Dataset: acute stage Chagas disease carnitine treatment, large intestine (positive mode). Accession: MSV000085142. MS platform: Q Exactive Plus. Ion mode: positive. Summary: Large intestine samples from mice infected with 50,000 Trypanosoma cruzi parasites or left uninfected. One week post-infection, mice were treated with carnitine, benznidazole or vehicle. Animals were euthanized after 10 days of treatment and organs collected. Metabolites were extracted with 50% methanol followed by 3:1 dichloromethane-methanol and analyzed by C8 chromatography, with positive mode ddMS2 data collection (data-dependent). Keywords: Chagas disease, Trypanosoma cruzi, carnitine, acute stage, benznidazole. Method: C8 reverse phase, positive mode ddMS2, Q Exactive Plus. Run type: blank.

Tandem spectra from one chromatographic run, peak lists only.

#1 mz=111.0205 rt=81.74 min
88.0046 | 999;
97.0097 | 205;
78.9994 | 132;
56.9654 | 104;
79.0183 | 95;
60.0450 | 59

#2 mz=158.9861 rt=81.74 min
117.9596 | 999;
97.9916 | 820;
116.0020 | 636;
58.9611 | 625;
76.9333 | 490;
90.9769 | 419;
136.0080 | 238;
56.9654 | 201;
134.0123 | 187;
115.0468 | 164;
135.9703 | 150;
76.9283 | 142;
139.0176 | 135;
117.9976 | 128;
94.9439 | 123;
158.9861 | 112;
106.0413 | 69;
116.0489 | 46

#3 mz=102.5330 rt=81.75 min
56.9654 | 999;
79.0184 | 388;
70.0130 | 343;
59.0609 | 80;
88.0235 | 74;
61.0078 | 44;
74.0972 | 26

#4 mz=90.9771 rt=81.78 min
73.0844 | 999;
65.0389 | 251;
64.9907 | 183

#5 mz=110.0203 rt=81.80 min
87.0044 | 999;
77.9992 | 527;
69.0453 | 112;
110.0201 | 56;
72.9375 | 46;
96.0098 | 32;
90.9479 | 30;
68.9939 | 23;
93.0451 | 21;
99.0136 | 20

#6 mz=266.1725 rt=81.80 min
266.1721 | 999;
56.9655 | 231;
243.0534 | 132;
199.0635 | 70;
225.0427 | 51;
196.9715 | 33;
243.0883 | 32;
166.1612 | 30

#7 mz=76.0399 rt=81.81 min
76.0397 | 999;
59.0372 | 964;
58.0658 | 899;
58.0294 | 138;
71.0092 | 38

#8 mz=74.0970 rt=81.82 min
74.0969 | 999;
56.0501 | 413;
57.0341 | 156;
57.0454 | 33;
57.0704 | 10

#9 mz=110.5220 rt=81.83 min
88.0045 | 999;
87.0044 | 417;
77.9992 | 265;
97.0098 | 198;
78.9993 | 124;
56.9654 | 115;
79.0183 | 92;
60.0450 | 78;
69.0452 | 72;
83.0607 | 43;
72.9377 | 27;
70.0657 | 22;
96.0096 | 21;
93.0450 | 21;
99.0137 | 20;
57.9355 | 20

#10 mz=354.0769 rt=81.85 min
354.0761 | 999;
132.9870 | 929;
244.0785 | 423;
104.9925 | 290;
336.0656 | 228;
62.9823 | 178;
216.0243 | 141;
146.0184 | 109;
226.0681 | 99;
104.0082 | 78;
172.0345 | 45;
72.0813 | 39;
64.9778 | 35;
144.0394 | 31;
203.9207 | 21

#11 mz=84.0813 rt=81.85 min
84.0811 | 999;
56.0501 | 235;
67.0547 | 22;
55.0549 | 19;
57.0535 | 14;
82.0655 | 8

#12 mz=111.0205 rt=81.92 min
88.0046 | 999;
97.0099 | 239;
78.9995 | 151;
56.9655 | 129;
60.0451 | 64;
79.0184 | 64;
111.0203 | 43;
83.0607 | 32

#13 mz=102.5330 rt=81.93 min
56.9655 | 999;
79.0183 | 353;
70.0131 | 309;
59.0609 | 74;
88.0235 | 66;
61.0081 | 37;
70.9420 | 32;
60.0814 | 25;
58.0658 | 21

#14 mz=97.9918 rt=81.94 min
56.9654 | 999;
70.0656 | 60;
81.0451 | 35

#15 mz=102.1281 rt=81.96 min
56.9654 | 999;
79.0183 | 404;
70.0131 | 365;
102.1280 | 101;
88.0234 | 80;
61.0078 | 68

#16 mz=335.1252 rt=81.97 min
335.1233 | 999;
69.9699 | 281;
266.8986 | 211;
64.9778 | 175;
56.9653 | 65;
271.1570 | 63;
216.9221 | 52;
174.1507 | 45;
255.2911 | 43;
209.8609 | 40

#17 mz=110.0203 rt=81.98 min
87.0044 | 999;
77.9992 | 450;
69.0452 | 116;
110.0202 | 52;
96.0096 | 35;
72.9375 | 34;
90.9478 | 28;
99.0138 | 21

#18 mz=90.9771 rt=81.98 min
73.0846 | 999;
65.0392 | 222;
50.0130 | 177;
52.9708 | 149

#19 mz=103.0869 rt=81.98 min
59.0610 | 999;
56.9655 | 849;
79.0184 | 227;
58.9614 | 154;
70.0131 | 140;
80.0163 | 69;
71.0110 | 67;
68.0121 | 59;
91.0278 | 53;
85.0763 | 46;
59.0068 | 45;
80.0348 | 39;
88.0235 | 38;
58.0657 | 37;
86.0603 | 32;
82.0142 | 29;
100.0248 | 28

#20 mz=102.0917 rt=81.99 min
56.9654 | 999;
79.0183 | 436;
70.0131 | 404;
61.0078 | 97;
88.0234 | 90;
102.0914 | 53

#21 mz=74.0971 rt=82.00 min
74.0969 | 999;
56.0502 | 436;
57.0342 | 159;
57.0454 | 35;
70.0658 | 11;
57.0705 | 10

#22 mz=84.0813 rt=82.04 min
84.0811 | 999;
56.0501 | 226;
67.0548 | 20;
55.0549 | 16;
57.0534 | 9;
69.0579 | 6;
82.0655 | 6

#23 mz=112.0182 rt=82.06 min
89.0023 | 999;
95.0243 | 280;
98.0076 | 209;
79.9970 | 105;
69.0452 | 84;
112.0182 | 70;
70.0656 | 60;
56.9654 | 44;
88.0046 | 44;
94.0403 | 43;
68.0081 | 30;
101.0114 | 25;
95.0606 | 24;
84.0810 | 24;
59.9309 | 21

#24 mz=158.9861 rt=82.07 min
117.9596 | 999;
97.9916 | 719;
58.9611 | 575;
76.9333 | 541;
116.0020 | 475;
90.9769 | 375;
136.0079 | 196;
56.9655 | 186;
115.0469 | 185;
134.0124 | 181;
76.9284 | 157;
139.0177 | 144;
135.9701 | 125;
94.9438 | 118;
158.9857 | 111;
117.9974 | 97;
106.0415 | 78;
157.0283 | 57

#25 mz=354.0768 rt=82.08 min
354.0764 | 999;
132.9871 | 960;
244.0786 | 314;
104.9926 | 243;
336.0655 | 216;
216.0241 | 162;
62.9823 | 157;
104.0085 | 86;
146.0187 | 81;
226.0680 | 80;
64.9778 | 34;
56.9653 | 32;
172.0341 | 29;
231.1241 | 24;
206.0397 | 23;
90.0915 | 21;
69.8854 | 19

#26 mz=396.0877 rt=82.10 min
336.0657 | 999;
396.0871 | 487;
216.0239 | 372;
104.9924 | 371;
62.9824 | 199;
132.9868 | 151;
104.0081 | 113;
144.0392 | 82;
172.0343 | 36;
154.9682 | 30;
56.9655 | 21

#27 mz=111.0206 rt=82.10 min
88.0046 | 999;
97.0098 | 242;
78.9994 | 148;
56.9655 | 108;
79.0182 | 81;
60.0451 | 76;
111.0203 | 42;
83.0608 | 41

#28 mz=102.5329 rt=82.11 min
56.9655 | 999;
70.0131 | 430;
79.0184 | 335;
59.0611 | 82;
88.0236 | 71

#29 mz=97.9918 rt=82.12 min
56.9654 | 999;
70.0656 | 43;
81.0453 | 22;
57.0454 | 20

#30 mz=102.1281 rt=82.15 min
56.9655 | 999;
70.0131 | 491;
79.0183 | 440;
102.1279 | 110;
88.0234 | 74;
61.0080 | 71

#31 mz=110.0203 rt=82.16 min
87.0044 | 999;
77.9992 | 495;
69.0453 | 116;
110.0202 | 55;
96.0096 | 50;
72.9376 | 35;
90.9481 | 29;
93.0451 | 24

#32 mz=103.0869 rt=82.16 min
59.0610 | 999;
56.9654 | 981;
79.0183 | 250;
58.9615 | 187;
70.0131 | 159;
80.0163 | 94;
91.0279 | 71;
71.0110 | 58;
68.0122 | 58;
59.0068 | 44;
85.0764 | 42;
88.0234 | 39;
60.0449 | 37;
100.0244 | 34;
82.0227 | 33;
80.0345 | 21

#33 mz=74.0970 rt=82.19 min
74.0969 | 999;
56.0502 | 443;
57.0342 | 180;
57.0454 | 37;
70.0657 | 12;
57.0705 | 11

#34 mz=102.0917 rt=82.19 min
56.9655 | 999;
79.0184 | 485;
70.0131 | 437;
61.0079 | 81;
88.0237 | 75;
70.0802 | 65;
102.0916 | 55

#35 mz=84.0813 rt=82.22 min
84.0812 | 999;
56.0502 | 227;
55.0549 | 18;
67.0548 | 17;
57.0536 | 11;
82.0657 | 7;
57.0705 | 5;
69.0579 | 5

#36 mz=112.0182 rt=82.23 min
89.0023 | 999;
95.0243 | 289;
98.0075 | 234;
79.9970 | 103;
69.0453 | 86;
70.0657 | 57;
112.0179 | 56;
88.0047 | 54;
84.0812 | 39;
101.0115 | 38;
94.0403 | 37;
56.9655 | 34;
68.0080 | 32;
95.0606 | 28;
77.0133 | 27

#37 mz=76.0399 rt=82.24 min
58.0658 | 999;
59.0372 | 979;
76.0398 | 949;
58.0294 | 136

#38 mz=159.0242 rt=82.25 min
117.9596 | 999;
97.9916 | 805;
58.9611 | 585;
116.0020 | 542;
76.9334 | 495;
90.9770 | 425;
56.9655 | 195;
136.0080 | 191;
134.0123 | 182;
115.0471 | 165;
117.9975 | 144;
94.9438 | 136;
76.9284 | 134;
139.0177 | 123;
135.9702 | 104;
106.0417 | 87;
159.0245 | 75;
69.9541 | 73

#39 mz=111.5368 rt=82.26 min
89.0023 | 999;
88.0046 | 978;
95.0243 | 227;
56.9654 | 201;
97.0098 | 199;
78.9995 | 140;
79.0184 | 102;
60.0450 | 100;
98.0075 | 94;
69.0454 | 86;
70.0657 | 45;
79.9971 | 37;
84.0815 | 36;
77.0134 | 33;
108.0625 | 25

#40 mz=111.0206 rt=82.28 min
88.0046 | 999;
78.9993 | 195;
97.0097 | 183;
56.9654 | 119;
79.0183 | 96;
60.0450 | 70;
111.0205 | 40;
83.0608 | 37

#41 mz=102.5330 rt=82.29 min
56.9655 | 999;
79.0183 | 374;
70.0131 | 303;
59.0609 | 73;
61.0078 | 66;
88.0237 | 25

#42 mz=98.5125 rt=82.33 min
56.9654 | 999;
70.0657 | 104;
56.0501 | 95;
81.0452 | 83;
57.0453 | 81;
82.0657 | 58;
58.0294 | 56;
58.0658 | 33;
71.0608 | 32

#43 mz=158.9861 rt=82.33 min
117.9596 | 999;
97.9916 | 915;
58.9611 | 724;
116.0019 | 676;
76.9334 | 534;
90.9769 | 425;
136.0079 | 228;
56.9654 | 210;
134.0125 | 171;
115.0471 | 153;
139.0176 | 150;
76.9283 | 148;
117.9975 | 143;
135.9702 | 136;
94.9439 | 116;
158.9862 | 110;
106.0416 | 83;
157.0281 | 70

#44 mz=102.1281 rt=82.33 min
56.9654 | 999;
79.0183 | 512;
70.0131 | 461;
102.1279 | 115;
88.0234 | 73;
61.0079 | 64;
72.0815 | 28

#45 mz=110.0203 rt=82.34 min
87.0044 | 999;
77.9992 | 522;
69.0452 | 114;
110.0200 | 57;
96.0095 | 43;
72.9376 | 35;
90.9480 | 32;
93.0451 | 22;
82.0655 | 21;
68.9940 | 21

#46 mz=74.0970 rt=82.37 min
74.0969 | 999;
56.0502 | 410;
57.0341 | 159;
57.0454 | 36;
57.0704 | 10;
70.0656 | 9

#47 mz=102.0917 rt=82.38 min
56.9654 | 999;
79.0183 | 449;
70.0131 | 377;
61.0079 | 105;
88.0235 | 63;
72.0814 | 35

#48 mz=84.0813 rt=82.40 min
84.0811 | 999;
56.0501 | 226;
55.0549 | 18;
57.0535 | 16;
67.0548 | 15;
82.0656 | 6

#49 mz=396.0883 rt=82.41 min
336.0657 | 999;
396.0866 | 505;
104.9925 | 353;
216.0241 | 320;
62.9823 | 211;
132.9872 | 130;
104.0083 | 114;
144.0394 | 86;
286.0883 | 75;
172.0340 | 68;
154.9684 | 28;
314.0835 | 26;
64.9780 | 25;
268.0779 | 25;
318.0550 | 23

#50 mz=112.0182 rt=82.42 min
89.0023 | 999;
95.0243 | 263;
98.0075 | 198;
79.9971 | 109;
69.0453 | 84;
88.0045 | 75;
70.0657 | 64;
112.0183 | 50;
94.0402 | 40;
56.9654 | 39;
84.0810 | 36;
77.0132 | 32;
95.0607 | 28;
68.0080 | 25

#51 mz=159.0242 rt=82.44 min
117.9596 | 999;
97.9916 | 813;
116.0019 | 610;
58.9611 | 585;
76.9334 | 510;
90.9769 | 408;
136.0079 | 236;
134.0124 | 210;
56.9654 | 189;
115.0470 | 174;
76.9284 | 160;
117.9974 | 146;
139.0179 | 139;
94.9439 | 130;
135.9699 | 94;
106.0412 | 77;
70.0282 | 72;
159.0244 | 67

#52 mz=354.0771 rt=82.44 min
354.0760 | 999;
132.9871 | 808;
244.0788 | 326;
336.0662 | 217;
104.9925 | 192;
62.9823 | 167;
216.0246 | 128;
146.0191 | 117;
226.0686 | 83;
104.0085 | 38;
64.9780 | 38;
172.0338 | 35;
144.0395 | 25;
72.0814 | 20;
154.8145 | 19;
217.9429 | 19;
94.9329 | 17

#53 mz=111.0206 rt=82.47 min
88.0045 | 999;
97.0098 | 201;
78.9993 | 153;
56.9654 | 119;
60.0449 | 54;
79.0182 | 51;
111.0203 | 42

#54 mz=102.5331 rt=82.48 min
56.9654 | 999;
70.0130 | 425;
79.0182 | 373;
61.0078 | 95;
88.0235 | 40;
59.0608 | 33;
60.0815 | 28

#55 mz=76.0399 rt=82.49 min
59.0372 | 999;
58.0658 | 987;
76.0398 | 943;
58.0294 | 124

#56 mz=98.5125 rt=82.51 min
56.9654 | 999;
56.0501 | 135;
57.0453 | 100;
81.0452 | 94;
70.0656 | 87;
82.0657 | 77;
58.0293 | 50;
71.0609 | 41;
58.0657 | 36;
54.0344 | 29

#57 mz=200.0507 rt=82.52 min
97.9916 | 999;
136.0080 | 829;
116.0019 | 753;
117.9977 | 699;
58.9611 | 542;
58.0658 | 513;
56.9654 | 504;
76.9282 | 437;
159.0236 | 332;
98.9757 | 281;
117.9595 | 271;
135.9695 | 209;
57.0704 | 195;
139.0172 | 181;
134.0121 | 156;
84.9599 | 107;
76.9331 | 88;
158.9856 | 75

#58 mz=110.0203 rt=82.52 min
87.0044 | 999;
77.9992 | 547;
69.0452 | 111;
110.0200 | 48;
72.9374 | 40;
90.9481 | 38;
96.0096 | 31;
68.9939 | 25

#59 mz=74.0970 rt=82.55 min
74.0969 | 999;
56.0501 | 424;
57.0341 | 170;
57.0453 | 29;
57.0705 | 11

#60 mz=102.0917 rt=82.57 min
56.9654 | 999;
70.0131 | 456;
79.0183 | 435;
61.0079 | 77;
88.0234 | 59;
102.0916 | 21

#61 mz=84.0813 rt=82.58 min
84.0811 | 999;
56.0501 | 221;
57.0534 | 19;
55.0549 | 16;
67.0548 | 16;
69.9712 | 12;
82.0654 | 6

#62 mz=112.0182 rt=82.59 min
89.0023 | 999;
95.0242 | 243;
98.0075 | 198;
79.9971 | 135;
69.0452 | 89;
112.0179 | 53;
70.0656 | 50;
88.0046 | 47;
56.9654 | 39;
68.0079 | 34;
95.0607 | 31;
94.0403 | 29;
84.0811 | 25;
101.0111 | 22

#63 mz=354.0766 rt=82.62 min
354.0763 | 999;
132.9871 | 767;
244.0784 | 329;
104.9925 | 253;
336.0659 | 236;
62.9824 | 125;
216.0237 | 120;
104.0085 | 91;
146.0189 | 89;
226.0690 | 69;
72.0812 | 35;
144.0394 | 27;
64.9780 | 21;
172.0341 | 20;
214.0438 | 19;
56.9653 | 19;
230.1400 | 17;
168.0906 | 16

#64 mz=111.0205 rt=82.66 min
88.0046 | 999;
97.0098 | 173;
78.9994 | 165;
56.9655 | 102;
79.0184 | 68;
60.0451 | 61;
83.0608 | 33

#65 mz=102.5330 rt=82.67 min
56.9655 | 999;
79.0184 | 342;
70.0131 | 297;
59.0610 | 62;
88.0234 | 39;
61.0077 | 35

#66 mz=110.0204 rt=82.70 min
87.0044 | 999;
77.9992 | 506;
69.0453 | 142;
110.0203 | 53;
96.0094 | 40;
72.9375 | 32;
93.0450 | 29;
90.9479 | 29;
68.0500 | 26

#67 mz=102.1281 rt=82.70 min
56.9655 | 999;
79.0183 | 397;
70.0131 | 395;
102.1279 | 145;
88.0234 | 75;
61.0079 | 62

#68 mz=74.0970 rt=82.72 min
74.0969 | 999;
56.0502 | 423;
57.0342 | 174;
57.0454 | 31;
70.0657 | 10;
57.0705 | 9

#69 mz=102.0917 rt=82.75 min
56.9655 | 999;
70.0131 | 446;
79.0183 | 439;
88.0235 | 77;
61.0079 | 76;
102.0914 | 36

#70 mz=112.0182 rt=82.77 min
89.0023 | 999;
95.0243 | 242;
98.0075 | 217;
79.9970 | 97;
69.0452 | 71;
112.0181 | 60;
70.0657 | 57;
88.0045 | 56;
68.0079 | 35;
84.0813 | 33;
94.0405 | 32;
56.9654 | 30;
77.0133 | 28;
95.0606 | 20

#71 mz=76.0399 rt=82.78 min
76.0398 | 999;
59.0372 | 962;
58.0658 | 947;
58.0293 | 130

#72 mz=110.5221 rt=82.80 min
88.0046 | 999;
87.0044 | 426;
77.9992 | 241;
97.0098 | 184;
78.9994 | 116;
56.9655 | 91;
79.0183 | 88;
69.0452 | 61;
60.0450 | 57;
83.0606 | 43;
72.9376 | 27;
93.0451 | 21;
99.0137 | 21

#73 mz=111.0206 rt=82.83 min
88.0046 | 999;
97.0099 | 197;
78.9994 | 152;
56.9655 | 125;
60.0450 | 79;
79.0183 | 69;
111.0203 | 35;
70.0654 | 21

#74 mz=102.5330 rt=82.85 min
56.9654 | 999;
79.0183 | 347;
70.0131 | 324;
88.0233 | 91;
61.0080 | 71;
59.0608 | 32
